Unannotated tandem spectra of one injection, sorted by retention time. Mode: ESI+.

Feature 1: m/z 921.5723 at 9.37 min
peak 583.2589 / 16
peak 593.2349 / 14
peak 625.2640 / 100
peak 626.2693 / 49
peak 642.2681 / 29
peak 643.2749 / 64
peak 644.2775 / 24
peak 903.5624 / 11
peak 919.5565 / 23
peak 921.5734 / 27

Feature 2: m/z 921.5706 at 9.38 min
peak 583.2599 / 13
peak 605.2393 / 13
peak 625.2659 / 100
peak 626.2635 / 39
peak 641.2643 / 13
peak 642.2756 / 16
peak 643.2745 / 47
peak 644.2798 / 17
peak 919.5728 / 16
peak 921.5676 / 21

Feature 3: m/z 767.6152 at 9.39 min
peak 109.0979 / 11
peak 194.9988 / 32
peak 251.0887 / 14
peak 262.1406 / 18
peak 290.1451 / 17
peak 308.1484 / 100
peak 309.1507 / 23
peak 326.1617 / 11
peak 577.5245 / 11
peak 706.6556 / 12

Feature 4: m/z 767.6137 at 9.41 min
peak 195.0007 / 11
peak 234.1482 / 13
peak 251.0886 / 28
peak 262.1420 / 23
peak 280.1499 / 13
peak 288.1191 / 23
peak 308.1465 / 100
peak 309.1518 / 21
peak 326.1562 / 17
peak 467.3111 / 10

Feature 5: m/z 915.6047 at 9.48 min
peak 313.2700 / 9
peak 314.2753 / 9
peak 551.2766 / 3
peak 593.2684 / 3
peak 605.2354 / 4
peak 639.2695 / 3
peak 641.2665 / 4
peak 659.3591 / 13
peak 660.3605 / 6
peak 915.5999 / 100

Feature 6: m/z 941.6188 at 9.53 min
peak 313.2710 / 13
peak 314.2685 / 5
peak 339.2894 / 7
peak 578.5276 / 9
peak 585.2146 / 5
peak 631.1984 / 5
peak 659.3577 / 7
peak 663.2079 / 12
peak 685.3818 / 4
peak 941.6146 / 100

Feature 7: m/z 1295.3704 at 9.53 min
peak 299.0608 / 30
peak 355.0687 / 100
peak 356.0686 / 29
peak 359.0255 / 32
peak 371.1001 / 89
peak 372.1018 / 37
peak 373.0940 / 22
peak 429.0868 / 53
peak 445.1188 / 36
peak 446.1209 / 19

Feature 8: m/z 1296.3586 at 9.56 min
peak 299.0601 / 42
peak 355.0675 / 100
peak 356.0680 / 30
peak 357.0676 / 29
peak 359.0263 / 25
peak 371.0984 / 89
peak 372.1005 / 27
peak 429.0858 / 51
peak 430.0880 / 26
peak 445.1192 / 41

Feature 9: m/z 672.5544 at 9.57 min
peak 111.0392 / 9
peak 163.1069 / 7
peak 165.0881 / 100
peak 166.0925 / 12
peak 177.0871 / 12
peak 181.1206 / 43
peak 182.1256 / 5
peak 203.1063 / 12
peak 217.1164 / 15
peak 429.3662 / 7

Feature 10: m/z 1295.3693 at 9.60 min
peak 299.0599 / 45
peak 355.0688 / 100
peak 356.0699 / 37
peak 357.0642 / 30
peak 359.0267 / 37
peak 371.0981 / 96
peak 372.1011 / 38
peak 373.0865 / 25
peak 429.0863 / 54
peak 445.1177 / 35

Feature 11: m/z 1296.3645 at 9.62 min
peak 299.0588 / 42
peak 355.0681 / 100
peak 356.0675 / 34
peak 359.0278 / 32
peak 371.0998 / 94
peak 372.0994 / 30
peak 373.0942 / 27
peak 429.0876 / 54
peak 430.0857 / 23
peak 445.1190 / 33

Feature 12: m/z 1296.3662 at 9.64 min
peak 299.0604 / 44
peak 355.0681 / 100
peak 356.0696 / 34
peak 357.0668 / 22
peak 359.0268 / 31
peak 371.0990 / 90
peak 372.1001 / 36
peak 373.0920 / 25
peak 429.0877 / 54
peak 445.1180 / 45

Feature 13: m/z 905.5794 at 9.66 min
peak 567.2563 / 38
peak 568.2626 / 9
peak 569.2037 / 13
peak 626.2715 / 34
peak 627.2801 / 97
peak 628.2832 / 37
peak 629.2739 / 8
peak 631.2532 / 28
peak 901.5523 / 8
peak 905.5795 / 100

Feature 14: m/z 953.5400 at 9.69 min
peak 163.1087 / 14
peak 415.1732 / 22
peak 563.2264 / 100
peak 564.2336 / 29
peak 619.2932 / 58
peak 620.2918 / 19
peak 675.3552 / 31
peak 676.3535 / 18
peak 731.4154 / 35
peak 732.4214 / 13

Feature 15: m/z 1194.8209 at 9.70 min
peak 563.2324 / 77
peak 619.2915 / 78
peak 675.3532 / 91
peak 729.2906 / 83
peak 730.2903 / 48
peak 731.4169 / 95
peak 732.4177 / 61
peak 785.3526 / 100
peak 786.3563 / 57
peak 841.4125 / 71

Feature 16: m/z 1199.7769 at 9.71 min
peak 219.1707 / 9
peak 564.2300 / 7
peak 619.2897 / 6
peak 675.3552 / 7
peak 729.2953 / 9
peak 730.2975 / 10
peak 731.4114 / 9
peak 732.4239 / 8
peak 786.3588 / 7
peak 1199.7767 / 100

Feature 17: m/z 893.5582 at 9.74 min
peak 362.1592 / 7
peak 436.2333 / 4
peak 538.2310 / 3
peak 539.2403 / 100
peak 540.2440 / 33
peak 541.2458 / 7
peak 583.2316 / 3
peak 615.2545 / 18
peak 616.2606 / 7
peak 893.5541 / 17

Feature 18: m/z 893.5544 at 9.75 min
peak 362.1612 / 4
peak 380.1676 / 4
peak 539.2403 / 100
peak 540.2451 / 42
peak 541.2452 / 5
peak 583.2376 / 3
peak 614.2448 / 3
peak 615.2567 / 18
peak 616.2624 / 9
peak 893.5577 / 15

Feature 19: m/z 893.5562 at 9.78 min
peak 362.1589 / 2
peak 380.1672 / 2
peak 538.2306 / 2
peak 539.2404 / 100
peak 540.2424 / 33
peak 541.2416 / 5
peak 614.2486 / 3
peak 615.2548 / 17
peak 616.2614 / 7
peak 893.5527 / 12

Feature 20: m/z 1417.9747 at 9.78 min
peak 593.2761 / 5
peak 871.5721 / 100
peak 872.5752 / 61
peak 873.5793 / 17
peak 874.5746 / 2

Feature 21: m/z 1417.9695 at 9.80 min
peak 239.1017 / 2
peak 300.0617 / 2
peak 593.2787 / 3
peak 871.5732 / 100
peak 872.5788 / 75
peak 873.5873 / 21
peak 874.5824 / 6

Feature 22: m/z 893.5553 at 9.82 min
peak 539.2402 / 100
peak 540.2430 / 36
peak 541.2456 / 6
peak 583.2296 / 4
peak 614.2491 / 3
peak 615.2552 / 18
peak 616.2596 / 7
peak 893.5539 / 17

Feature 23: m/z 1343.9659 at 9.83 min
peak 593.2728 / 6
peak 871.5721 / 100
peak 872.5758 / 60
peak 873.5798 / 19
peak 874.5855 / 4

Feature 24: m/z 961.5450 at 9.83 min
peak 539.2380 / 100
peak 540.2451 / 45
peak 561.2255 / 12
peak 605.2187 / 15
peak 615.2626 / 32
peak 616.2629 / 12
peak 893.5526 / 30
peak 894.5584 / 30
peak 895.5850 / 13
peak 915.5378 / 17

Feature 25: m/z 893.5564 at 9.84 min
peak 539.2408 / 100
peak 540.2438 / 36
peak 541.2476 / 7
peak 583.2292 / 2
peak 614.2486 / 3
peak 615.2571 / 17
peak 616.2606 / 6
peak 893.5558 / 14

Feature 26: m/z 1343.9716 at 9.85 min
peak 593.2758 / 5
peak 594.2847 / 2
peak 871.5729 / 100
peak 872.5768 / 56
peak 873.5841 / 15
peak 874.5925 / 3

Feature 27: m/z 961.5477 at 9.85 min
peak 539.2422 / 100
peak 540.2425 / 38
peak 561.2158 / 13
peak 605.2086 / 7
peak 615.2573 / 18
peak 893.5581 / 32
peak 894.5558 / 18
peak 895.5610 / 7
peak 915.5356 / 16
peak 916.5417 / 9

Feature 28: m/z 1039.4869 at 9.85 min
peak 335.2917 / 5
peak 533.2515 / 8
peak 534.2569 / 9
peak 592.2640 / 17
peak 593.2734 / 26
peak 594.2704 / 10
peak 595.2690 / 6
peak 871.5735 / 100
peak 872.5733 / 66
peak 873.5888 / 19

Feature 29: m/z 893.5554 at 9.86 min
peak 539.2403 / 100
peak 540.2434 / 36
peak 541.2451 / 6
peak 583.2312 / 2
peak 614.2495 / 3
peak 615.2571 / 16
peak 616.2604 / 5
peak 893.5551 / 13

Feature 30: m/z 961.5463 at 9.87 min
peak 539.2413 / 100
peak 540.2424 / 53
peak 541.2569 / 13
peak 561.2282 / 26
peak 562.2241 / 16
peak 605.2099 / 14
peak 615.2587 / 42
peak 616.2630 / 18
peak 893.5622 / 60
peak 894.5542 / 24

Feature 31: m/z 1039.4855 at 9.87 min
peak 97.0243 / 5
peak 533.2609 / 5
peak 534.2519 / 6
peak 592.2641 / 20
peak 593.2786 / 27
peak 594.2739 / 6
peak 871.5690 / 100
peak 872.5774 / 41
peak 873.5465 / 6
peak 873.5849 / 10

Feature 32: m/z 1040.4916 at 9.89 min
peak 311.1379 / 11
peak 533.2495 / 16
peak 534.2474 / 14
peak 592.2732 / 16
peak 593.2730 / 43
peak 594.2983 / 10
peak 871.5728 / 100
peak 872.5775 / 82
peak 873.5912 / 15
peak 874.5920 / 11

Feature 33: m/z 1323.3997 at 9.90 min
peak 239.0904 / 9
peak 356.0691 / 12
peak 371.0985 / 8
peak 539.2430 / 19
peak 615.2637 / 13
peak 616.2657 / 10
peak 872.5707 / 9
peak 893.5514 / 100
peak 894.5605 / 71
peak 895.5626 / 16

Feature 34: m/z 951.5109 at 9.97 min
peak 538.2368 / 13
peak 539.2424 / 100
peak 540.2427 / 40
peak 561.2353 / 14
peak 605.2251 / 11
peak 615.2554 / 21
peak 616.2438 / 10
peak 677.2135 / 11
peak 893.5630 / 50
peak 894.5594 / 24

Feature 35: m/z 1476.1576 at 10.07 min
peak 203.1776 / 4
peak 437.3397 / 20
peak 438.3458 / 13
peak 475.3159 / 5
peak 731.5599 / 100
peak 732.5619 / 57
peak 733.5627 / 15
peak 749.5720 / 16
peak 750.5771 / 5
peak 767.5818 / 5

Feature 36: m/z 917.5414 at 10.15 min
peak 561.2108 / 11
peak 589.2065 / 12
peak 608.2720 / 13
peak 621.2299 / 100
peak 622.2303 / 28
peak 639.2457 / 26
peak 691.3165 / 24
peak 692.3173 / 14
peak 903.5600 / 11
peak 917.5477 / 16

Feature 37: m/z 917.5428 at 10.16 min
peak 561.2111 / 37
peak 589.2082 / 17
peak 593.2714 / 24
peak 621.2326 / 100
peak 622.2389 / 46
peak 639.2388 / 46
peak 679.3099 / 16
peak 691.3139 / 43
peak 692.3120 / 19
peak 903.5554 / 15

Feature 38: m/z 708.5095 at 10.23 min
peak 439.1997 / 16
peak 495.2637 / 98
peak 496.2682 / 23
peak 551.3264 / 100
peak 552.3312 / 36
peak 553.3315 / 8
peak 607.3889 / 79
peak 608.3940 / 27
peak 663.4507 / 44
peak 664.4587 / 20

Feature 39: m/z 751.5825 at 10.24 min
peak 240.2017 / 3
peak 259.1638 / 31
peak 260.1721 / 24
peak 261.1814 / 100
peak 262.1834 / 17
peak 279.1860 / 10
peak 513.3943 / 5
peak 685.4241 / 3
peak 732.5593 / 2
peak 751.5797 / 30

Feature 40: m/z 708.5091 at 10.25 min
peak 439.2016 / 18
peak 495.2637 / 99
peak 496.2671 / 29
peak 551.3261 / 100
peak 552.3300 / 35
peak 607.3892 / 82
peak 608.3924 / 32
peak 609.3956 / 7
peak 663.4513 / 49
peak 664.4551 / 21

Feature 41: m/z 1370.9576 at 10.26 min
peak 607.3898 / 14
peak 608.3940 / 6
peak 663.4522 / 100
peak 664.4554 / 45
peak 665.4597 / 11
peak 708.5103 / 90
peak 709.5135 / 40
peak 710.5168 / 9

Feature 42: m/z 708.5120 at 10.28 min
peak 439.2026 / 17
peak 495.2647 / 99
peak 496.2684 / 29
peak 551.3276 / 100
peak 552.3312 / 36
peak 553.3339 / 8
peak 607.3900 / 84
peak 608.3948 / 31
peak 663.4524 / 47
peak 664.4556 / 21

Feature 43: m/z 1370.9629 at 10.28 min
peak 551.3290 / 2
peak 607.3918 / 15
peak 608.3938 / 7
peak 663.4537 / 100
peak 664.4565 / 46
peak 665.4591 / 8
peak 708.5121 / 84
peak 709.5162 / 39
peak 710.5207 / 9

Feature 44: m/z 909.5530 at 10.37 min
peak 239.1001 / 16
peak 359.0258 / 16
peak 429.0804 / 15
peak 555.2359 / 100
peak 556.2357 / 56
peak 594.2732 / 12
peak 631.2548 / 25
peak 905.5650 / 12
peak 906.5882 / 20
peak 909.5527 / 28

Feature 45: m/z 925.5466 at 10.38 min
peak 570.2403 / 13
peak 571.2341 / 10
peak 573.2212 / 11
peak 593.2751 / 11
peak 631.2550 / 26
peak 647.2419 / 12
peak 697.3016 / 14
peak 923.5351 / 67
peak 923.7513 / 11
peak 925.5524 / 100

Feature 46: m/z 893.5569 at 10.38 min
peak 539.2416 / 100
peak 540.2436 / 34
peak 541.2483 / 4
peak 570.2477 / 3
peak 583.2332 / 3
peak 584.2402 / 3
peak 611.2418 / 3
peak 615.2556 / 26
peak 616.2594 / 17
peak 893.5572 / 27

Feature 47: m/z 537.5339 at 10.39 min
peak 281.2944 / 17
peak 282.2769 / 100
peak 283.2805 / 22
peak 299.3022 / 12
peak 300.3077 / 3

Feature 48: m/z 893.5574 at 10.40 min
peak 539.2410 / 100
peak 540.2433 / 35
peak 541.2504 / 8
peak 583.2277 / 3
peak 614.2450 / 4
peak 615.2591 / 38
peak 616.2618 / 14
peak 617.2616 / 4
peak 893.5562 / 29

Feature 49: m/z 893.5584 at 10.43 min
peak 539.2404 / 100
peak 540.2448 / 35
peak 541.2479 / 6
peak 583.2371 / 5
peak 614.2467 / 3
peak 615.2570 / 40
peak 616.2593 / 12
peak 617.2607 / 3
peak 893.5587 / 29

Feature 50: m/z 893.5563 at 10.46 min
peak 539.2413 / 100
peak 540.2430 / 37
peak 541.2505 / 6
peak 583.2283 / 5
peak 584.2340 / 2
peak 614.2509 / 3
peak 615.2576 / 34
peak 616.2590 / 11
peak 617.2617 / 2
peak 893.5569 / 28

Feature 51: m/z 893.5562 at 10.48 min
peak 539.2418 / 100
peak 540.2446 / 31
peak 541.2501 / 7
peak 583.2298 / 4
peak 614.2506 / 3
peak 615.2587 / 28
peak 616.2625 / 10
peak 617.2633 / 2
peak 893.5585 / 22

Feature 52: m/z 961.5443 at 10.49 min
peak 539.2377 / 100
peak 540.2444 / 38
peak 541.2518 / 16
peak 615.2553 / 41
peak 616.2561 / 23
peak 636.2281 / 11
peak 637.2371 / 13
peak 893.5570 / 71
peak 894.5588 / 51
peak 895.5620 / 16

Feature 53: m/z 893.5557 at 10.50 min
peak 539.2407 / 100
peak 540.2428 / 31
peak 541.2481 / 7
peak 583.2339 / 3
peak 584.2324 / 2
peak 614.2460 / 3
peak 615.2570 / 29
peak 616.2614 / 11
peak 893.5554 / 24

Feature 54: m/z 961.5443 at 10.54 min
peak 538.2382 / 11
peak 539.2387 / 100
peak 540.2499 / 29
peak 615.2601 / 43
peak 616.2605 / 12
peak 637.2336 / 12
peak 893.5755 / 43
peak 894.5604 / 47
peak 895.5806 / 13
peak 915.5475 / 10

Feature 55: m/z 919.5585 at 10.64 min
peak 381.2755 / 20
peak 449.3363 / 18
peak 503.2458 / 20
peak 531.2373 / 21
peak 579.2517 / 30
peak 591.2583 / 100
peak 592.2643 / 57
peak 607.2503 / 25
peak 659.2902 / 26
peak 677.2979 / 25

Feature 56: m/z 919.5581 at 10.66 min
peak 381.2728 / 20
peak 503.2359 / 22
peak 531.2371 / 18
peak 579.2561 / 36
peak 591.2579 / 100
peak 592.2647 / 31
peak 639.2805 / 26
peak 677.2885 / 36
peak 917.5745 / 27
peak 919.5576 / 25

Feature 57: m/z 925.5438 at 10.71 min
peak 527.2034 / 21
peak 542.2261 / 49
peak 543.2335 / 19
peak 597.2419 / 22
peak 627.2528 / 23
peak 628.2610 / 58
peak 629.2655 / 18
peak 907.5332 / 27
peak 908.5446 / 27
peak 925.5430 / 100

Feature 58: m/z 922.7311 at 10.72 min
peak 313.2148 / 27
peak 329.2142 / 35
peak 527.2029 / 43
peak 542.2287 / 100
peak 597.2431 / 53
peak 627.2542 / 65
peak 628.2680 / 73
peak 629.2683 / 33
peak 907.5317 / 72
peak 919.5564 / 43

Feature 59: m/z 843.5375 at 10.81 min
peak 144.0840 / 5
peak 322.1247 / 4
peak 503.2437 / 45
peak 504.2537 / 25
peak 521.2454 / 11
peak 564.2323 / 5
peak 565.2421 / 100
peak 566.2498 / 30
peak 567.2556 / 7
peak 760.5399 / 6

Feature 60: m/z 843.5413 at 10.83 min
peak 101.0741 / 5
peak 137.1309 / 5
peak 503.2416 / 59
peak 504.2411 / 23
peak 521.2498 / 15
peak 565.2424 / 100
peak 566.2460 / 45
peak 567.2439 / 10
peak 760.5190 / 5
peak 843.5362 / 10

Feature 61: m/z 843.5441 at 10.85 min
peak 120.9373 / 4
peak 148.0310 / 4
peak 148.9783 / 4
peak 503.2431 / 73
peak 504.2484 / 31
peak 521.2444 / 10
peak 565.2440 / 100
peak 566.2498 / 42
peak 567.2538 / 10
peak 843.5411 / 11

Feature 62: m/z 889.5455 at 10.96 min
peak 533.2125 / 29
peak 534.2270 / 13
peak 561.2074 / 8
peak 593.2344 / 100
peak 594.2389 / 43
peak 595.2337 / 11
peak 610.2369 / 13
peak 611.2460 / 37
peak 612.2453 / 19
peak 887.5593 / 23

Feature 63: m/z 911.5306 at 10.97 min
peak 216.9271 / 10
peak 539.2042 / 13
peak 557.2076 / 14
peak 583.1907 / 23
peak 615.2134 / 17
peak 633.2285 / 100
peak 634.2275 / 20
peak 635.2337 / 20
peak 909.5551 / 16
peak 911.5358 / 25

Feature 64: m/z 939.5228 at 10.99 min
peak 517.2271 / 22
peak 535.2300 / 100
peak 536.2351 / 24
peak 617.2381 / 26
peak 661.2232 / 31
peak 813.5309 / 75
peak 814.5159 / 22
peak 814.5414 / 22
peak 815.5439 / 22
peak 835.4999 / 25

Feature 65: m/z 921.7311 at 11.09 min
peak 553.2281 / 23
peak 571.2495 / 20
peak 597.2127 / 22
peak 629.2342 / 44
peak 645.2250 / 41
peak 647.2409 / 100
peak 648.2543 / 28
peak 683.2769 / 20
peak 907.5342 / 20
peak 919.5584 / 24

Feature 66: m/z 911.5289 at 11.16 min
peak 355.0750 / 10
peak 556.2526 / 8
peak 557.2291 / 8
peak 583.1781 / 14
peak 631.2487 / 11
peak 633.2353 / 100
peak 634.2318 / 54
peak 907.5292 / 11
peak 908.5502 / 19
peak 909.5442 / 54

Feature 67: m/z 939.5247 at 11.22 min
peak 541.2360 / 7
peak 569.2214 / 8
peak 570.2130 / 6
peak 611.1868 / 13
peak 617.2316 / 17
peak 618.2394 / 7
peak 661.2256 / 100
peak 662.2294 / 34
peak 663.2375 / 13
peak 939.5290 / 47

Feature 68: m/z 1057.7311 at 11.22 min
peak 145.1866 / 2
peak 187.1467 / 2
peak 239.0931 / 3
peak 261.2253 / 5
peak 335.2616 / 4
peak 336.2595 / 4
peak 614.4853 / 3
peak 779.5085 / 7
peak 780.5220 / 3
peak 1057.7328 / 100

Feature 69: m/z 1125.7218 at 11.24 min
peak 313.1120 / 3
peak 365.1169 / 2
peak 779.5090 / 7
peak 780.5219 / 4
peak 819.4843 / 4
peak 1057.7325 / 100
peak 1058.7368 / 73
peak 1059.7520 / 21
peak 1060.7451 / 9
peak 1079.6996 / 2

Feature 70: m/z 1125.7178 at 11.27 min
peak 355.0709 / 4
peak 420.1617 / 4
peak 489.2509 / 4
peak 559.2836 / 3
peak 779.5158 / 4
peak 819.4907 / 5
peak 1057.7317 / 100
peak 1058.7357 / 60
peak 1059.7357 / 28
peak 1060.7413 / 5

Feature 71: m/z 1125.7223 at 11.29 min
peak 299.0541 / 4
peak 345.2132 / 3
peak 402.1594 / 4
peak 559.2933 / 3
peak 779.4971 / 7
peak 799.5039 / 3
peak 1057.7321 / 100
peak 1058.7351 / 68
peak 1059.7412 / 19
peak 1060.7489 / 7

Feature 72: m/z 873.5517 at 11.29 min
peak 535.2307 / 46
peak 536.2358 / 20
peak 537.2442 / 3
peak 563.2250 / 3
peak 593.2846 / 6
peak 594.2438 / 23
peak 595.2563 / 100
peak 596.2575 / 26
peak 597.2602 / 5
peak 873.5527 / 60

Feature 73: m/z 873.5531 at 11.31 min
peak 533.2409 / 3
peak 535.2346 / 60
peak 536.2368 / 23
peak 537.2365 / 4
peak 593.2849 / 6
peak 594.2463 / 28
peak 595.2530 / 100
peak 596.2544 / 33
peak 597.2557 / 6
peak 873.5507 / 49

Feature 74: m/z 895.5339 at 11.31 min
peak 539.2420 / 2
peak 541.2189 / 100
peak 542.2255 / 27
peak 543.2261 / 5
peak 585.2192 / 2
peak 617.2344 / 23
peak 618.2354 / 9
peak 895.5352 / 11

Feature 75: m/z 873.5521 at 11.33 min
peak 535.2311 / 46
peak 536.2271 / 13
peak 592.2817 / 5
peak 593.2631 / 11
peak 594.2471 / 12
peak 594.2963 / 7
peak 595.2520 / 100
peak 596.2561 / 33
peak 597.2584 / 5
peak 873.5544 / 38

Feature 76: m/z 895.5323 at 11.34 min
peak 226.9515 / 5
peak 541.2198 / 100
peak 542.2216 / 33
peak 543.2364 / 6
peak 544.2084 / 5
peak 616.2149 / 4
peak 617.2401 / 23
peak 618.2397 / 10
peak 619.2479 / 4
peak 895.5308 / 16

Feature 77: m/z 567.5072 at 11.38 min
peak 133.9692 / 6
peak 187.0296 / 6
peak 282.2842 / 20
peak 299.3013 / 10
peak 309.3244 / 7
peak 310.3072 / 13
peak 564.5391 / 7
peak 564.6116 / 8
peak 565.3851 / 7
peak 567.5131 / 100

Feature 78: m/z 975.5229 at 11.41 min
peak 553.2183 / 100
peak 554.2230 / 41
peak 575.2030 / 20
peak 597.2094 / 11
peak 629.2358 / 50
peak 630.2343 / 14
peak 907.5364 / 44
peak 908.5381 / 24
peak 909.5446 / 8
peak 929.5229 / 11

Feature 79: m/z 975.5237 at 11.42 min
peak 553.2205 / 100
peak 554.2243 / 31
peak 555.2345 / 9
peak 575.2046 / 14
peak 597.2072 / 8
peak 629.2361 / 57
peak 630.2430 / 20
peak 907.5366 / 38
peak 908.5326 / 21
peak 929.5203 / 10

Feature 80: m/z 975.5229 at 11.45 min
peak 553.2202 / 100
peak 554.2266 / 45
peak 555.2216 / 9
peak 575.2034 / 11
peak 597.2090 / 12
peak 629.2338 / 72
peak 630.2376 / 20
peak 907.5399 / 42
peak 908.5392 / 34
peak 909.5519 / 9

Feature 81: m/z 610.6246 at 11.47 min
peak 281.2927 / 25
peak 282.2773 / 100
peak 283.2821 / 11
peak 299.3046 / 33
peak 300.3039 / 9
peak 309.3232 / 28
peak 310.3090 / 90
peak 311.3109 / 21
peak 327.3346 / 43
peak 565.5629 / 12

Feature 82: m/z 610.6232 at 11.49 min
peak 281.2930 / 23
peak 282.2777 / 100
peak 283.2800 / 22
peak 299.3040 / 30
peak 309.3220 / 18
peak 310.3106 / 84
peak 311.3120 / 14
peak 327.3347 / 34
peak 565.5610 / 6
peak 566.5664 / 5

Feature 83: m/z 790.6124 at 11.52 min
peak 137.1285 / 2
peak 301.2093 / 2
peak 309.2776 / 3
peak 341.2639 / 2
peak 420.2662 / 22
peak 421.2707 / 5
peak 422.2784 / 2
peak 722.6255 / 100
peak 723.6301 / 51
peak 724.6322 / 13

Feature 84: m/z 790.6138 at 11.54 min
peak 198.9743 / 2
peak 420.2701 / 19
peak 421.2700 / 7
peak 722.6254 / 100
peak 723.6320 / 42
peak 724.6329 / 11

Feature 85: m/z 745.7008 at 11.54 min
peak 264.2668 / 64
peak 265.2536 / 29
peak 282.2777 / 100
peak 283.2840 / 15
peak 300.2870 / 39
peak 664.6229 / 40
peak 665.6198 / 22
peak 682.6403 / 91
peak 683.6319 / 39
peak 700.6542 / 29

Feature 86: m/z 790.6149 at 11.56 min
peak 120.9825 / 2
peak 420.2688 / 21
peak 421.2751 / 6
peak 722.6263 / 100
peak 723.6331 / 46
peak 724.6348 / 9

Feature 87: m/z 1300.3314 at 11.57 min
peak 299.0578 / 43
peak 355.0707 / 100
peak 356.0710 / 49
peak 357.0669 / 46
peak 371.1006 / 59
peak 372.0986 / 33
peak 429.0907 / 52
peak 430.0828 / 31
peak 431.0831 / 29
peak 1300.3201 / 28

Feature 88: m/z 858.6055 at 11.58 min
peak 122.0216 / 8
peak 161.0176 / 6
peak 269.1385 / 6
peak 279.1333 / 6
peak 420.2623 / 17
peak 675.5563 / 6
peak 722.6271 / 100
peak 723.6358 / 33
peak 724.6396 / 16
peak 725.6360 / 8

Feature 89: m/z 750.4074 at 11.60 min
peak 301.2972 / 7
peak 353.2319 / 6
peak 648.6050 / 4
peak 666.6301 / 5
peak 709.3807 / 100
peak 710.3829 / 43
peak 711.3868 / 57
peak 712.3907 / 19
peak 747.6373 / 4
peak 750.4111 / 13

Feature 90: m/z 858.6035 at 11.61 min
peak 95.0827 / 5
peak 158.9801 / 5
peak 213.9611 / 5
peak 287.0606 / 5
peak 420.2646 / 7
peak 590.4750 / 5
peak 659.4529 / 4
peak 722.6304 / 100
peak 723.6283 / 49
peak 724.6518 / 10

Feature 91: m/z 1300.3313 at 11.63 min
peak 239.0919 / 42
peak 241.0888 / 38
peak 299.0601 / 50
peak 355.0663 / 96
peak 356.0677 / 51
peak 357.0682 / 38
peak 359.0263 / 39
peak 371.0980 / 100
peak 373.0999 / 40
peak 1300.3265 / 52

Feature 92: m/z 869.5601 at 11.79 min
peak 158.9609 / 11
peak 176.0673 / 15
peak 533.2513 / 63
peak 534.2561 / 26
peak 592.2706 / 35
peak 593.2749 / 100
peak 594.2815 / 41
peak 595.2818 / 15
peak 867.7032 / 7
peak 869.5601 / 87

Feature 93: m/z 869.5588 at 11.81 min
peak 95.0839 / 6
peak 103.0718 / 7
peak 147.1148 / 6
peak 533.2545 / 51
peak 534.2579 / 23
peak 592.2695 / 35
peak 593.2722 / 100
peak 594.2738 / 38
peak 735.5878 / 5
peak 869.5541 / 46

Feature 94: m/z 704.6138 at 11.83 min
peak 175.9808 / 5
peak 207.1777 / 4
peak 221.1420 / 4
peak 255.1708 / 4
peak 702.4120 / 5
peak 704.6188 / 100

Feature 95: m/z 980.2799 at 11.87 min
peak 167.0529 / 59
peak 225.0406 / 33
peak 239.0944 / 75
peak 299.0602 / 100
peak 300.0604 / 21
peak 355.0690 / 57
peak 359.0280 / 54
peak 415.0335 / 28
peak 429.0882 / 41
peak 430.0851 / 23

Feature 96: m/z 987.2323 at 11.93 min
peak 167.0522 / 52
peak 239.0930 / 100
peak 240.0925 / 56
peak 241.0913 / 50
peak 299.0608 / 92
peak 300.0606 / 65
peak 301.0572 / 63
peak 357.0678 / 49
peak 985.2283 / 85
peak 987.2294 / 62

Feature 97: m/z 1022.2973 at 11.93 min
peak 167.0537 / 31
peak 239.0924 / 68
peak 299.0588 / 100
peak 300.0593 / 28
peak 355.0676 / 57
peak 356.0721 / 38
peak 359.0226 / 49
peak 429.0891 / 30
peak 430.0908 / 25
peak 503.0986 / 25

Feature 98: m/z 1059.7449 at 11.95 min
peak 97.0724 / 5
peak 147.0774 / 7
peak 191.1704 / 7
peak 202.1607 / 5
peak 219.8550 / 7
peak 335.2671 / 11
peak 461.9716 / 5
peak 780.4924 / 8
peak 781.5204 / 15
peak 1059.7517 / 100

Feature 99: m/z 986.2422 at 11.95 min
peak 167.0521 / 55
peak 239.0917 / 97
peak 240.0913 / 39
peak 299.0597 / 100
peak 300.0603 / 47
peak 301.0570 / 55
peak 355.0674 / 55
peak 359.0269 / 56
peak 361.0254 / 42
peak 986.2313 / 39

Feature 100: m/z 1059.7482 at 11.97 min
peak 101.0681 / 8
peak 149.1347 / 5
peak 335.2553 / 4
peak 337.1095 / 5
peak 423.3470 / 4
peak 505.2960 / 6
peak 779.5179 / 7
peak 781.5174 / 10
peak 782.5262 / 5
peak 1059.7454 / 100

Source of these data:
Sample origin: Atta texana
Instrument: maXis
Study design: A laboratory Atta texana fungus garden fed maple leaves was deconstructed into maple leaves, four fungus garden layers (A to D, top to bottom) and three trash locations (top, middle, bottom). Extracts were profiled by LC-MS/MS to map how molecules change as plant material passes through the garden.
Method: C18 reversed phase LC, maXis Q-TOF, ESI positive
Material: fungus garden
Setting: fungus garden layer B
Extract: dichloromethane-methanol (2:1)
Study: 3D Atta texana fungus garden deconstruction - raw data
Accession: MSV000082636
